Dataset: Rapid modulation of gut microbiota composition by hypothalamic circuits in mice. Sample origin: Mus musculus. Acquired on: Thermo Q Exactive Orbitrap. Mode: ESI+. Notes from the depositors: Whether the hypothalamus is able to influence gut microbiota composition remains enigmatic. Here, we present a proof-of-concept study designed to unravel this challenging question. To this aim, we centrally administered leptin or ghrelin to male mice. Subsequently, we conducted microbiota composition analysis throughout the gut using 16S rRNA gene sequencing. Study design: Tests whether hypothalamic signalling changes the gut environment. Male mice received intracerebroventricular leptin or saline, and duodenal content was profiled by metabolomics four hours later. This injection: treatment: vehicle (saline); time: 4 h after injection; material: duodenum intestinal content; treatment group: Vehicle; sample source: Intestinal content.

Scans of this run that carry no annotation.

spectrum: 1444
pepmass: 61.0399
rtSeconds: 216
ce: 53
peakList:
- [61.0400, 100.0]
- [61.0844, 2.3]

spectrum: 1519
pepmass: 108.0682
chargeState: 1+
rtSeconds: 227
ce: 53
peakList:
- [63.0000, 100.0]
- [92.0065, 66.3]

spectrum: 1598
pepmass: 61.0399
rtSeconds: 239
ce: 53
peakList:
- [61.0400, 100.0]
- [61.0844, 3.9]

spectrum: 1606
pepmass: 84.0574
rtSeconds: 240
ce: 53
peakList:
- [56.0498, 100.0]
- [56.9212, 32.2]

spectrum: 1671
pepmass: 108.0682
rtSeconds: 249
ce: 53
peakList:
- [62.9997, 100.0]
- [72.0811, 56.2]

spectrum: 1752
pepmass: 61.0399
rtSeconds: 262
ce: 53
peakList:
- [52.0660, 1.4]
- [56.0434, 1.2]
- [61.0400, 100.0]

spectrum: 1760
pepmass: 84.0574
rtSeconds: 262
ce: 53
peakList:
- [52.1809, 27.2]
- [53.2813, 26.4]
- [55.1185, 29.1]
- [55.2780, 30.0]
- [56.0498, 100.0]
- [65.6790, 29.9]

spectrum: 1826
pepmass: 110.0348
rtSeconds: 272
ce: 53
peakList:
- [52.4886, 71.2]
- [52.8016, 71.9]
- [57.8122, 88.5]
- [57.8450, 83.6]
- [64.9971, 87.6]
- [76.6781, 100.0]
- [97.7404, 97.0]

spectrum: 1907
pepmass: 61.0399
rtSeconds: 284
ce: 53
peakList:
- [50.3620, 1.7]
- [51.6302, 1.3]
- [54.1334, 1.8]
- [61.0399, 100.0]

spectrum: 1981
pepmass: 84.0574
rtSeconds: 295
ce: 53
peakList:
- [51.0433, 39.7]
- [56.0498, 100.0]
- [61.0332, 43.1]
- [63.9939, 48.9]
- [67.9295, 44.0]

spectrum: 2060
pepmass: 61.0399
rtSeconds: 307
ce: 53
peakList:
- [52.4337, 2.0]
- [58.3171, 2.1]
- [61.0400, 100.0]

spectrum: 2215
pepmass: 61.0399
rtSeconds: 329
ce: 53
peakList:
- [61.0400, 100.0]
- [61.0844, 12.0]

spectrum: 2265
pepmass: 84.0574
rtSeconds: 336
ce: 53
peakList:
- [56.0497, 100.0]
- [63.0028, 37.2]

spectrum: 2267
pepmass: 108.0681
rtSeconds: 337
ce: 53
peakList:
- [62.9998, 100.0]
- [71.5711, 36.3]
- [84.1668, 40.7]

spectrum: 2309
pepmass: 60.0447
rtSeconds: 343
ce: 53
peakList:
- [52.0324, 4.7]
- [60.0447, 100.0]

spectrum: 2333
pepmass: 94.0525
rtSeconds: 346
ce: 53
peakList:
- [50.6642, 95.3]
- [61.4643, 87.5]
- [85.3825, 100.0]

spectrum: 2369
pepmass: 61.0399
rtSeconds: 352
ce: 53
peakList:
- [56.3860, 2.4]
- [61.0400, 100.0]

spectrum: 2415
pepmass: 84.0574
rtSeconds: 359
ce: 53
peakList:
- [55.1873, 100.0]

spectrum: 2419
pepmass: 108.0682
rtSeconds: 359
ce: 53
peakList:
- [62.9999, 100.0]
- [84.1199, 58.1]

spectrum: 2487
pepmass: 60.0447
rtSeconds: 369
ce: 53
peakList:
- [60.0447, 20.7]
- [60.0811, 100.0]

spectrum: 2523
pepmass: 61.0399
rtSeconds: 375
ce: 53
peakList:
- [50.7386, 1.4]
- [51.4841, 1.7]
- [54.7491, 1.7]
- [57.0687, 1.6]
- [61.0400, 100.0]

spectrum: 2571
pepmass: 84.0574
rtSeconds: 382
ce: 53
peakList:
- [53.0026, 48.4]
- [54.9444, 24.7]
- [55.9616, 27.0]
- [56.0498, 100.0]
- [62.9847, 26.1]
- [63.9053, 35.0]
- [66.0878, 27.5]

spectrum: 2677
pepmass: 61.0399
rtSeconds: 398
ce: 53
peakList:
- [58.8205, 1.9]
- [61.0400, 100.0]

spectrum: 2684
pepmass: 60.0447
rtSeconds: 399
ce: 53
peakList:
- [60.0447, 67.3]
- [60.0811, 100.0]

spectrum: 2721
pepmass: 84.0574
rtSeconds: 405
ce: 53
peakList:
- [53.0026, 78.2]
- [56.0498, 100.0]

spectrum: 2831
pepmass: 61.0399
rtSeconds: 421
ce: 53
peakList:
- [55.0445, 1.0]
- [61.0400, 100.0]

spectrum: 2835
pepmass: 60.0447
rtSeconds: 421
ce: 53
peakList:
- [56.0429, 2.2]
- [58.1486, 2.0]
- [60.0448, 100.0]

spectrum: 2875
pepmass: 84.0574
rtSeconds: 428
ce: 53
peakList:
- [51.9193, 25.9]
- [52.9016, 29.2]
- [52.9562, 37.5]
- [53.0025, 100.0]
- [56.0498, 89.8]

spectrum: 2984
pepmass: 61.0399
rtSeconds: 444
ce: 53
peakList:
- [61.0400, 100.0]
- [61.0844, 5.6]

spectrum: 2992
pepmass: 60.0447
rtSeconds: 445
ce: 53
peakList:
- [60.0447, 27.2]
- [60.0811, 100.0]

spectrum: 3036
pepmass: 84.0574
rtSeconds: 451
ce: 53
peakList:
- [53.0027, 77.3]
- [56.0500, 100.0]
- [78.1050, 26.0]

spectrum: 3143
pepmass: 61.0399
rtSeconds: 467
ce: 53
peakList:
- [60.4762, 1.1]
- [61.0400, 100.0]
- [61.0780, 1.0]
- [61.0845, 5.9]

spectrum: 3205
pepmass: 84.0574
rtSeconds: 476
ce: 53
peakList:
- [53.0026, 71.3]
- [56.0499, 100.0]

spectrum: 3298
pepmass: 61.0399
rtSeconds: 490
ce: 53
peakList:
- [60.5342, 3.0]
- [61.0400, 100.0]
- [61.0844, 10.9]

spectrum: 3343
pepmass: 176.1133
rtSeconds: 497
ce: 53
peakList:
- [57.0524, 2.2]
- [85.0744, 4.7]
- [98.0778, 7.8]
- [100.0934, 4.1]
- [101.0694, 10.9]
- [111.0812, 42.6]
- [114.0728, 2.1]
- [129.1048, 100.0]
- [140.0793, 2.6]
- [176.1136, 3.6]

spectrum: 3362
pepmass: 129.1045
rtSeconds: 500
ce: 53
peakList:
- [55.0366, 3.5]
- [57.0523, 6.6]
- [83.0598, 3.1]
- [92.0003, 2.5]
- [92.0053, 2.4]
- [98.0778, 13.7]
- [100.0932, 5.9]
- [101.0693, 26.4]
- [111.0649, 7.7]
- [111.0812, 49.3]
- [129.1048, 100.0]

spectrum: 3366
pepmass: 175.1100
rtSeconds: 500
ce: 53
peakList:
- [84.0710, 4.7]
- [97.0745, 7.9]
- [99.0902, 4.2]
- [100.0660, 8.4]
- [101.0694, 4.4]
- [110.0779, 35.8]
- [111.0812, 5.4]
- [128.1013, 100.0]
- [129.1046, 8.9]
- [175.1101, 5.0]

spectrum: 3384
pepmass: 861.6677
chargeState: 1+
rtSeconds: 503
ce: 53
peakList:
- [60.0812, 44.6]
- [104.1071, 100.0]
- [861.6700, 35.2]

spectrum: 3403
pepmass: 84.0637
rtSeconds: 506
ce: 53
peakList:
- [75.9521, 100.0]

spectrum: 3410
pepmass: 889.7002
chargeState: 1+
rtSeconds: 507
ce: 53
peakList:
- [92.0024, 3.6]
- [98.8558, 2.4]
- [104.1071, 100.0]
- [889.7012, 44.1]

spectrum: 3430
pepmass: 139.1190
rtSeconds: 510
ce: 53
peakList:
- [92.1104, 100.0]
- [139.1193, 3.6]

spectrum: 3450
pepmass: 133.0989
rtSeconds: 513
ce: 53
peakList:
- [86.0965, 22.5]
- [87.0998, 100.0]

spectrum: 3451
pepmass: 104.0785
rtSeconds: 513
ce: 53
peakList:
- [58.0655, 26.8]
- [59.0733, 5.7]
- [60.0811, 100.0]

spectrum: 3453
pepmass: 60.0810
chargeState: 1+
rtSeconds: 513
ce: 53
peakList:
- [60.0447, 9.1]
- [60.0811, 100.0]

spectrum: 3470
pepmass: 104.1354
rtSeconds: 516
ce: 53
peakList:
- [58.0655, 26.5]
- [59.0733, 5.0]
- [60.0811, 100.0]

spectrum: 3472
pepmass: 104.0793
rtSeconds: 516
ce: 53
peakList:
- [58.0655, 25.5]
- [59.0733, 5.2]
- [60.0811, 100.0]

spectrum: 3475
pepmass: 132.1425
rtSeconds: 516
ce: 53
peakList:
- [86.0965, 100.0]

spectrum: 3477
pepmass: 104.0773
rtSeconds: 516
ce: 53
peakList:
- [58.0655, 25.9]
- [59.0733, 5.1]
- [60.0811, 100.0]

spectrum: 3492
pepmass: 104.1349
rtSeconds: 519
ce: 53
peakList:
- [58.0655, 26.8]
- [59.0733, 5.6]
- [60.0811, 100.0]

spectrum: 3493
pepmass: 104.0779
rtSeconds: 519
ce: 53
peakList:
- [58.0655, 27.4]
- [59.0733, 5.6]
- [60.0811, 100.0]

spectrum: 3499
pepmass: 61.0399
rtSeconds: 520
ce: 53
peakList:
- [53.4942, 3.7]
- [59.2566, 3.0]
- [61.0400, 100.0]

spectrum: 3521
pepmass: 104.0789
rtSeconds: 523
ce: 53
peakList:
- [58.0655, 26.6]
- [59.0733, 5.7]
- [60.0811, 100.0]

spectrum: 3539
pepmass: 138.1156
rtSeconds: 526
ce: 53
peakList:
- [61.0649, 2.4]
- [73.0834, 17.0]
- [74.0869, 5.8]
- [91.1071, 100.0]
- [91.1135, 15.7]
- [92.0019, 9.5]
- [92.1104, 21.0]
- [121.0648, 2.6]
- [138.1158, 3.1]

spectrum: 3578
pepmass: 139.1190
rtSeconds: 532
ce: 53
peakList:
- [61.0648, 3.6]
- [74.0868, 15.9]
- [92.1104, 100.0]
- [139.1191, 3.0]

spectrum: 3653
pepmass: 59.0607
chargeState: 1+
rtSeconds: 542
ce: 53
peakList:
- [50.5167, 98.2]
- [57.3658, 100.0]

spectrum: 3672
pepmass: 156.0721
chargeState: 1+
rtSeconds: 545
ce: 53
peakList:
- [60.0569, 100.0]
- [63.0176, 84.3]
- [77.0275, 7.4]
- [78.0672, 5.4]
- [89.0420, 2.4]
- [91.0398, 8.0]
- [107.0655, 17.5]
- [109.0635, 52.4]
- [138.0488, 36.7]
- [156.0722, 8.0]

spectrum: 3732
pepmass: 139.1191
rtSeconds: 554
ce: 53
peakList:
- [56.0497, 2.4]
- [74.0868, 14.8]
- [92.1104, 100.0]

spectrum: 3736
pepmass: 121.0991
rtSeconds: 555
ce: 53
peakList:
- [58.0655, 12.5]
- [59.0686, 16.6]
- [59.0730, 8.4]
- [60.0767, 12.5]
- [60.0812, 2.1]
- [61.0845, 3.7]
- [103.0948, 100.0]

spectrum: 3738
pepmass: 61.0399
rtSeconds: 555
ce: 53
peakList:
- [61.0400, 100.0]
- [61.0845, 41.0]

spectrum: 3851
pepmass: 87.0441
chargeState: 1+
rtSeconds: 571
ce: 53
peakList:
- [78.8190, 27.2]
- [81.5024, 32.1]
- [87.0442, 100.0]
